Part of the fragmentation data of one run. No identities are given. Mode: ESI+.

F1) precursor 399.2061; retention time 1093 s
147.0182	3
173.0774	4
199.2337	3
230.8927	4
271.1771	3
279.1833	4
283.0108	5
286.7497	4
301.1488	4
329.1971	5
345.0229	4
348.1019	4
368.9437	3
375.2322	4
394.2706	3
397.0934	5
397.3344	4
399.2104	100

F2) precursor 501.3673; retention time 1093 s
158.9656	5
173.1219	5
176.8023	6
213.7751	6
226.9496	19
362.9285	22
388.8452	6
399.1903	5
431.3308	6
441.7015	6
455.7236	5
456.8247	6
487.9798	7
488.4416	7
498.2733	6
499.3213	6
501.3739	100

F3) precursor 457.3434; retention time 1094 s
155.0726	9
253.8846	6
315.1512	9
316.1590	7
320.3487	7
364.2907	7
386.1833	7
393.2162	6
395.0536	6
398.2326	6
419.6714	6
422.9273	6
438.4169	5
455.3110	13
457.3465	100

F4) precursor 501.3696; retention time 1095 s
100.9708	6
124.0887	4
158.9685	4
224.2752	4
226.9487	9
320.8689	4
322.1644	4
339.3896	4
367.2672	4
406.2036	4
408.8957	4
409.3103	4
430.9009	4
437.2348	7
464.9901	4
465.1919	5
483.7681	5
501.3713	100

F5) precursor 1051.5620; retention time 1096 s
189.9116	10
265.9616	9
327.3004	12
356.7777	8
425.2306	10
427.1371	9
504.2354	8
674.3702	8
787.9324	8
914.9730	8
915.6024	100
916.2498	8
916.3461	9
916.5883	35
917.6002	25
936.9087	9
957.9150	8
965.8099	11

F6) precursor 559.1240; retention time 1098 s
158.9562	3
208.9438	3
225.0697	3
342.7175	3
357.1364	4
361.2239	4
376.0631	3
391.9282	3
402.0801	3
411.0615	3
420.8808	3
427.2088	4
440.0024	4
554.8932	4
556.3646	3
556.8735	3
557.3749	4
559.1324	100

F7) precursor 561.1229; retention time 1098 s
396.3101	3
486.5934	3
540.7459	3
556.6857	3
559.1309	100
559.3826	57

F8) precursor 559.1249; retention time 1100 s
100.0771	1
186.2002	1
256.1515	1
407.0757	1
422.2451	1
461.5472	1
482.5358	1
506.5591	1
522.0223	1
522.3179	1
531.8726	1
538.2304	1
556.3641	1
556.9714	1
557.4321	1
557.4796	1
557.5421	1
559.1319	100

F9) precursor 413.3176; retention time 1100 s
119.0160	76
119.0877	67
136.1155	67
177.1311	100
208.0498	95
235.0003	62
255.7502	76
272.1522	84
326.1896	71
340.2602	67
340.7450	69
343.1245	62
352.7376	83
371.1627	93
375.2217	69
389.6535	72
397.3405	60
411.3040	67

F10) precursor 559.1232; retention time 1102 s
147.0882	8
158.9580	7
161.1231	7
173.0826	6
216.9206	6
218.9197	7
226.9448	10
253.0195	6
422.2520	6
477.7588	6
488.2083	6
515.4387	6
518.0266	8
518.1761	7
555.8665	6
556.3593	7
557.4301	6
559.1283	100

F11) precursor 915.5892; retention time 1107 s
294.9404	1
329.2440	1
347.0946	2
406.1371	1
480.7916	1
645.3467	9
646.3508	5
646.4072	1
647.3505	1
673.3771	4
674.3655	2
675.3991	2
780.8920	1
811.9590	1
908.5725	1
911.5830	2
912.5842	2
915.6000	100

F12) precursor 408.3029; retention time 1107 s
61.0743	9
136.0707	11
150.0872	12
151.0919	12
164.1041	10
192.1363	17
194.1202	12
206.1500	24
221.1745	81
222.1818	28
236.1604	41
250.1763	100
251.1782	19
266.1734	92
267.1734	11
362.3011	34
363.3012	12
406.2947	10

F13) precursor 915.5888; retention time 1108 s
126.8870	1
158.9653	3
226.9527	2
241.8099	2
282.2317	2
329.3025	1
406.1443	1
498.8956	1
645.3462	10
646.3572	5
673.3706	6
674.3746	3
779.8149	1
890.1073	2
911.6131	2
912.6075	3
913.5820	2
915.6024	100

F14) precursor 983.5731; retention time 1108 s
140.0727	10
210.0092	11
226.9530	14
228.9586	15
362.9350	16
375.0787	12
377.9714	11
385.1989	10
422.1384	9
509.2589	10
673.3580	10
915.6021	100
916.5947	51
917.6055	23
918.6151	15
948.7849	11
980.8674	10
983.5642	14

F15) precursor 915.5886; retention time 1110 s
145.0522	2
158.9610	2
220.0958	2
226.9275	2
226.9521	3
265.9745	2
299.2564	2
344.0264	2
560.4481	2
590.3128	2
645.3444	16
646.3537	6
673.3746	7
674.3826	3
695.9257	2
845.8580	3
905.1082	2
915.6019	100

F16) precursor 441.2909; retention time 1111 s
111.1218	8
173.0804	11
229.9989	8
231.0868	8
244.2616	9
260.9100	12
277.1988	13
306.9012	10
343.6682	9
371.1619	9
372.3433	8
421.3579	10
427.2945	9
438.2302	22
439.1379	9
439.2588	10
439.3649	16
441.2957	100

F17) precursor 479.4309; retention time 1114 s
114.9836	26
233.9300	27
284.7077	26
315.1654	28
321.3278	79
322.2574	28
331.1900	27
358.7355	26
382.7453	27
421.3591	76
422.3597	51
433.2345	28
441.2987	62
442.9951	27
461.4293	100
462.4230	55
463.4252	37
464.4480	30

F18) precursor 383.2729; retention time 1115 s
59.9673	7
76.1113	9
134.9360	8
222.9630	6
233.2732	6
265.1707	7
314.9078	7
335.7298	7
341.0496	7
361.0315	6
381.2830	12
383.2775	100

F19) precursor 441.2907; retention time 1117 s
135.0147	52
197.0768	47
211.0980	49
219.8860	42
226.1126	43
226.9530	51
263.8210	42
315.1604	100
336.0620	41
371.1643	64
383.1822	42
419.3991	44
421.3586	79
438.2425	87
438.3249	50
438.7792	50
439.2494	72
439.4478	42

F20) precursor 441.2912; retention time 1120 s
113.0944	6
144.8116	7
173.0936	6
215.1807	6
272.8751	6
277.1493	6
320.2606	6
333.1678	6
337.3295	7
397.3088	6
400.9869	6
433.7702	6
438.2449	11
438.4231	7
439.2420	8
439.3235	6
439.3698	10
441.2975	100

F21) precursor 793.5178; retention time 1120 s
116.0771	22
150.0898	22
161.0431	26
164.1061	36
217.1119	26
221.1718	36
236.1634	43
250.1750	100
252.9697	23
266.1721	48
266.2222	24
333.2841	22
408.3031	68
409.3143	49
475.3403	22
589.3799	22
790.5232	26
791.7238	53

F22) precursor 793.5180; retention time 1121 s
101.0492	9
122.0621	8
207.1580	7
250.1776	14
295.1683	8
333.1861	9
345.2754	9
373.1698	9
377.2603	8
408.3042	14
409.3197	8
431.3115	8
441.2981	9
481.3563	8
707.9698	8
790.4835	7
791.7228	16
793.5223	100

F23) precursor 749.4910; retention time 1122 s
102.0981	68
187.0049	75
213.9589	86
231.7559	66
301.2172	83
335.1905	66
362.9289	66
365.1428	82
380.7471	72
526.2778	66
544.3098	65
615.8148	74
635.0070	75
711.3995	83
720.4526	72
745.5353	66
746.5682	100
747.5038	72

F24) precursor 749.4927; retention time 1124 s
114.1356	9
185.0742	9
226.9476	9
265.9452	9
301.2063	8
311.1533	10
319.3125	9
396.6925	8
476.1898	8
477.2192	9
562.0821	8
647.3422	9
647.4384	8
709.3867	9
711.3867	9
719.9590	10
746.6508	11
749.5008	100

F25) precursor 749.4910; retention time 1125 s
129.9905	8
226.9482	6
232.9085	7
239.9655	8
270.9742	6
298.8635	6
326.2717	6
329.1649	6
337.9140	6
338.8989	6
386.2423	8
407.8575	9
411.2620	6
474.9446	6
488.8688	6
745.8443	8
747.8350	6
749.5006	100

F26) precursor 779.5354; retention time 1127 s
116.0761	9
186.1162	8
198.9507	8
226.9427	14
235.9962	8
320.8523	8
442.9169	8
578.9273	8
609.0972	9
641.5150	11
641.5846	8
642.5433	11
717.4492	9
749.9230	8
764.0895	8
777.2287	15
777.5588	11
779.5461	100

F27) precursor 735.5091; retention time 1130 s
200.9581	88
232.9783	86
319.1894	91
327.2294	100
340.1869	74
372.1598	72
395.2169	77
430.9092	75
462.9424	84
477.4387	100
515.2056	72
593.5040	86
594.1685	70
599.1894	72
641.6857	84
667.2089	81
668.9220	86
733.5367	75

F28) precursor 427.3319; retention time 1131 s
97.0873	11
144.1393	10
158.9652	9
196.9930	9
237.1102	8
277.1393	7
303.0972	7
317.0982	9
325.0905	7
355.2277	10
357.1514	10
362.9138	8
386.1685	7
392.8107	8
407.3608	8
424.3334	9
425.3590	10
427.3381	100

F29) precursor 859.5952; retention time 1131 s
120.9869	6
203.1327	7
242.9845	7
264.1348	6
268.9536	7
339.1302	7
417.4654	10
441.2974	100
442.2964	23
443.3038	11
502.2052	8
512.2504	7
724.0474	7
749.9767	7
755.4153	7
814.7975	7
856.1921	11
857.1810	10

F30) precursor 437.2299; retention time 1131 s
107.9660	21
129.9907	20
158.9685	18
206.7742	17
226.9424	15
283.2828	15
301.2090	18
320.8662	15
326.3621	18
338.1304	17
340.3519	17
351.1581	16
357.3584	40
421.3171	16
421.3621	16
422.3636	21
435.2885	16
437.2337	100

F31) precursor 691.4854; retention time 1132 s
147.0040	4
158.9664	7
171.1506	4
175.1365	4
236.9812	4
249.1534	5
401.9473	6
411.2904	5
420.8723	5
430.9230	5
435.8071	5
442.3548	5
631.9258	4
644.3846	5
689.4463	5
689.5083	6
689.6316	6
691.4890	100

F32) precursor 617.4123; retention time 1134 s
99.8601	8
135.0055	9
214.1628	9
217.1029	10
265.9578	9
327.2255	10
361.2322	9
377.0898	8
440.4734	9
441.2788	8
455.3210	8
481.2117	8
549.3349	8
591.4734	8
615.1409	32
615.4898	21
615.5811	11
617.4200	100

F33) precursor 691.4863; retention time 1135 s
136.0759	3
158.9608	3
178.1177	3
190.9227	2
264.1476	2
266.9693	3
302.2314	2
319.0503	2
369.7017	2
420.8839	2
420.9166	2
422.9034	2
556.8723	3
559.3126	2
640.7676	2
689.3356	2
689.4401	3
691.4944	100

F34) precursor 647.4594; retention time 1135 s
115.1140	8
139.1062	8
158.9677	7
160.0971	7
200.9542	7
217.1006	12
226.9501	17
304.9815	8
305.1518	8
308.9988	7
329.2519	8
359.8678	8
372.2817	7
442.2975	7
447.8882	8
643.9001	8
645.5460	11
647.4672	100

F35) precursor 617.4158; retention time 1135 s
173.0794	10
174.0820	5
226.9491	7
241.0955	6
343.2807	5
367.9243	6
421.8154	6
441.3103	6
446.7445	5
480.4260	6
582.3554	6
600.0476	7
614.3535	5
614.9061	6
615.1364	13
615.3903	6
615.4981	8
617.4229	100

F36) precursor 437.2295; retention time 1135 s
123.0932	18
158.9609	15
187.1872	14
238.7556	13
243.2419	16
301.1390	13
301.2046	13
302.2625	14
315.1552	12
339.3309	12
357.3485	20
376.2515	19
396.7174	15
415.4262	15
419.2829	13
435.2279	12
435.3646	13
437.2346	100

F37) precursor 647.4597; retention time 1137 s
158.9644	71
193.1344	68
217.0985	78
230.9321	86
270.9839	100
277.2448	77
387.9142	88
447.9100	88
466.4078	74
515.0190	75
580.7659	83
602.5261	82
610.8207	77
613.9088	88
619.4246	71
638.6827	88
645.4384	77
645.4871	95

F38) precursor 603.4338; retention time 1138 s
108.9731	4
173.0755	9
174.0711	5
197.9714	5
250.1845	4
251.0951	4
333.1995	4
347.2408	4
401.9427	5
433.7936	5
453.3726	4
455.3071	4
504.4052	5
551.6325	4
596.0017	6
600.4462	8
600.5985	5
603.4407	100

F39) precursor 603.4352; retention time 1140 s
158.9660	2
191.9473	2
226.9514	3
265.9539	3
333.9820	2
386.2386	2
444.4090	2
464.3565	3
469.9081	2
508.6891	2
527.2375	2
532.1479	2
537.9423	2
570.8619	2
572.3466	2
599.7703	2
601.8973	2
603.4425	100

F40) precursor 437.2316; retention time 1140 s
217.1060	12
226.0080	11
297.1598	12
300.9010	11
301.2118	11
301.2991	12
317.3003	11
320.8644	13
338.2769	11
352.1584	11
357.3487	14
371.1682	13
379.0947	12
383.4513	12
419.3714	13
435.3160	14
435.3882	11
437.2376	100

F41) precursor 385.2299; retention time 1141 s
61.9392	7
173.0780	8
184.1664	9
201.9461	7
232.2473	11
253.7238	9
264.1060	8
303.0248	10
317.2474	8
317.9320	7
320.0862	7
329.2236	7
334.2588	7
381.2216	8
381.7736	9
383.2721	22
383.3111	100
385.2354	62

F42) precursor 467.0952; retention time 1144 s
147.8549	59
151.0961	51
197.9833	82
211.1243	63
218.7809	72
247.1786	60
265.9581	100
276.0273	69
299.0638	53
343.2628	57
353.0706	75
362.9141	59
380.7631	69
421.3501	53
430.9058	41
447.1491	63
465.3564	43
465.4167	59

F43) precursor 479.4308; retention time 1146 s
96.8836	9
117.0678	9
225.1444	10
226.1369	9
284.2790	9
321.3263	10
377.2683	9
378.6536	8
421.3673	26
423.4203	11
435.3680	9
441.2961	52
461.4268	38
462.4309	17
463.4438	14
477.2868	10
477.4296	13
479.4366	100

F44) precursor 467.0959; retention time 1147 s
133.0835	4
226.9524	4
239.1461	4
253.9514	5
260.9257	4
265.9612	4
294.9323	5
302.9513	4
337.1421	3
339.0381	4
343.0076	4
354.7847	4
365.0473	4
393.3191	4
422.0930	4
450.3735	4
465.3694	6
467.0991	100

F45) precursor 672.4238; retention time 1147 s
226.9486	14
229.1452	10
294.9402	10
362.6821	11
439.2416	9
479.4314	11
603.4794	12
606.3921	10
609.0760	11
668.5979	11
668.7764	10
669.4611	9
669.6145	11
669.6600	22
670.4348	25
670.5106	10
670.6138	11
672.4334	100

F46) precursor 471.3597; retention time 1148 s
137.0993	2
204.2232	2
209.0238	2
226.9567	2
265.9621	2
266.0691	1
337.1425	3
340.0320	1
366.1548	2
388.1457	2
408.5019	2
415.2393	1
449.7571	2
468.1016	10
469.0975	12
469.2912	2
469.3297	6
471.3653	100

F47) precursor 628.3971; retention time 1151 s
173.0779	42
181.9500	37
244.1650	40
265.9755	37
313.3079	50
341.3810	43
426.8465	38
431.9358	40
492.9003	39
495.3646	40
503.4998	35
525.0463	38
547.4772	41
553.8898	35
558.8709	42
560.9667	39
625.6391	100
626.6463	43

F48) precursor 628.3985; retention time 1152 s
173.0827	11
175.9512	8
302.2092	8
311.2964	8
340.3610	7
455.3288	8
457.2760	9
488.8819	7
563.4584	10
585.3798	7
608.1723	8
621.6210	10
625.3433	7
625.4927	7
625.6268	14
625.9168	7
626.6299	10
628.4051	100

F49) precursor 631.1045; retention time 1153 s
158.9639	11
172.1309	8
173.0769	8
226.9497	16
362.9232	18
430.9151	12
498.9074	8
563.4698	12
569.3116	13
598.9553	10
604.6875	8
627.5402	10
628.3447	8
628.4062	100
628.5611	11
628.9091	89
629.4057	54
631.1065	41

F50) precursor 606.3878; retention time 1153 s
158.9632	13
173.0805	12
211.2626	8
222.9629	9
226.9574	10
265.9646	12
337.0839	8
341.0089	7
355.0711	11
362.9126	8
375.9384	7
403.0571	9
431.9141	12
522.2486	7
589.8909	8
603.4077	14
604.4218	13
606.3936	100

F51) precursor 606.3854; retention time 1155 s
90.0142	24
148.9220	25
150.0048	26
173.0774	100
226.9528	31
274.2484	23
301.2043	22
356.0583	23
384.4155	22
401.9468	39
447.9248	24
469.9348	34
537.9409	22
566.8712	26
600.1375	25
602.8124	24
603.4077	30
604.4102	41

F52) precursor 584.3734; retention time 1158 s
115.0923	3
135.9108	3
151.1493	3
158.9679	3
173.0799	3
184.8955	3
226.9571	8
283.2784	3
362.9256	3
363.8953	3
385.1666	3
447.8994	3
461.7636	3
488.9207	3
500.9510	3
514.9776	3
581.7536	3
584.3804	100

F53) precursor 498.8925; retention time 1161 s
90.9768	8
158.8130	8
158.9627	28
199.0769	10
226.9538	100
240.0832	8
294.9365	13
319.8724	8
362.9305	19
363.9237	8
384.2702	9
441.2919	10
451.6931	8
455.3113	7
495.3202	10
496.4327	7
496.8274	7
497.3200	8

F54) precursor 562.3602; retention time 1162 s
158.9629	11
164.9255	9
226.9464	14
272.9802	5
294.9381	11
350.9046	6
362.9268	6
430.9049	5
461.4147	5
497.3821	5
542.7001	7
551.8726	5
552.8784	5
559.3793	10
559.5231	8
560.3677	7
560.5112	9
562.3653	100

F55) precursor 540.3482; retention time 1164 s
62.9456	2
135.0061	3
197.9771	3
210.1213	3
226.9474	9
227.9594	2
265.9632	2
341.2402	2
362.9206	3
389.2833	2
441.3008	8
442.2974	5
460.1787	3
529.3720	5
529.8701	4
537.5213	4
538.8201	3
540.3535	100

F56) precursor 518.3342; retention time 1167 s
129.9906	32
146.1221	37
177.1175	40
226.8762	32
226.9506	100
232.1194	33
243.9428	47
333.9706	33
362.9258	43
381.2921	47
395.2268	37
447.9032	33
454.1788	31
469.9006	35
476.2685	35
477.3202	47
515.3516	81
516.3734	37

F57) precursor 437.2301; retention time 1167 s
94.0828	55
209.1965	57
232.9779	62
283.2422	62
283.2757	57
300.9776	70
302.2969	64
332.8222	100
335.2703	59
337.6945	59
339.3429	61
341.3582	71
358.3626	70
367.2448	58
372.1777	57
419.4516	58
421.3618	64
422.3371	68

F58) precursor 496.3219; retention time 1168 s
158.9601	19
159.0059	11
226.9507	100
272.9798	9
326.0848	8
357.1429	8
362.9254	41
383.2246	9
399.2464	11
430.9203	12
431.2651	10
439.3167	8
455.3384	10
461.3840	8
476.3945	9
485.3635	10
493.0982	9
494.5268	12

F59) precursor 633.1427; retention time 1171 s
93.0779	7
154.8401	6
158.9650	14
185.1182	6
207.0290	6
226.9493	24
270.9730	9
330.8504	7
362.9270	9
430.9119	11
496.9029	6
498.9057	6
563.4677	10
564.4796	10
567.8985	6
631.1083	8
631.4425	36
633.1492	100

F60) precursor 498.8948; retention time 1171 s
53.9564	6
90.9758	8
173.0936	5
226.9522	31
227.9539	5
228.9558	5
294.9339	7
310.3861	5
362.9275	7
363.9352	7
394.2757	5
430.9105	8
455.3100	5
496.1897	6
496.3308	86
496.8283	100
497.2287	5
497.3263	23

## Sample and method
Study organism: Microbial and fungal isolates from lichen
MS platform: maXis
Study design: Microbial isolates (bacteria, fungi, cyanobacteria) were cultured from a Peltigera hymenina lichen on different agar media and extracted for LC-MS/MS. The data were co-networked with lichen scrape spectra to assign molecules to producer microbes.
Sample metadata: material: agar culture extract
Title: Lichen isolates
Repository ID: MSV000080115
